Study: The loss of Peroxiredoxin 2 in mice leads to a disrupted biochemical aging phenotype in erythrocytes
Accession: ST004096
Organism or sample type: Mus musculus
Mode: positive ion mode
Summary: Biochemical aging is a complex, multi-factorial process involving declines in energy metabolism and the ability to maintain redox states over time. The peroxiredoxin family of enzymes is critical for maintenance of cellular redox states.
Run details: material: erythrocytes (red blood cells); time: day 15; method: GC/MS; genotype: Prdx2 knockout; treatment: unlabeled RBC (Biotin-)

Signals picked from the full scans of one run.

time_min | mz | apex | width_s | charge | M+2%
14.73 | 198.3 | 5.6e5 | 1 | - | -
14.73 | 126.3 | 5.6e5 | 2 | - | -
14.73 | 101.1 | 5.3e5 | 2 | - | -
14.73 | 194.3 | 5.2e5 | 2 | - | -
14.73 | 326.0 | 5.1e5 | 2 | - | -
14.73 | 228.3 | 5.1e5 | 1 | - | -
14.73 | 156.2 | 5.1e5 | 1 | - | -
14.73 | 53.1 | 5.0e5 | 1 | - | -
14.73 | 186.3 | 4.8e5 | 2 | - | -
14.73 | 188.2 | 4.7e5 | 2 | - | -
14.73 | 212.3 | 4.6e5 | 2 | - | -
14.73 | 61.1 | 4.6e5 | 1 | - | -
14.73 | 196.2 | 4.5e5 | 1 | - | -
14.73 | 170.2 | 4.2e5 | 1 | - | -
14.73 | 283.2 | 4.1e5 | 2 | - | -
14.73 | 300.3 | 3.9e5 | 2 | - | -
14.73 | 190.3 | 3.9e5 | 2 | - | -
14.73 | 176.2 | 3.7e5 | 2 | - | -
14.73 | 313.4 | 3.6e5 | 1 | - | -
14.73 | 457.4 | 3.6e5 | 1 | - | -
14.73 | 299.2 | 3.5e5 | 2 | - | -
14.73 | 211.3 | 3.2e5 | 2 | - | -
14.73 | 180.3 | 3.2e5 | 2 | - | -
14.73 | 234.3 | 3.2e5 | 2 | - | -
14.73 | 90.0 | 3.1e5 | 1 | - | -
14.74 | 72.2 | 1.7e6 | 2 | - | -
14.74 | 244.8 | 3.3e5 | 2 | - | -
14.79 | 72.3 | 3.2e5 | 2 | - | -
14.89 | 206.2 | 3.3e5 | 2 | - | -
14.97 | 72.5 | 5.0e5 | 1 | - | -
15.08 | 206.4 | 3.8e5 | 5 | - | -
15.12 | 72.7 | 7.5e5 | 2 | - | -
15.20 | 206.6 | 7.7e5 | 1 | - | -
15.25 | 282.1 | 3.2e5 | 53 | - | -
15.25 | 72.2 | 3.6e5 | 1 | - | -
15.43 | 206.2 | 3.1e5 | 8 | - | -
15.59 | 206.4 | 4.3e5 | 3 | - | -
15.79 | 72.4 | 3.8e5 | 3 | - | -
16.00 | 206.2 | 3.4e5 | 6 | - | -
16.06 | 72.4 | 5.3e5 | 2 | - | -
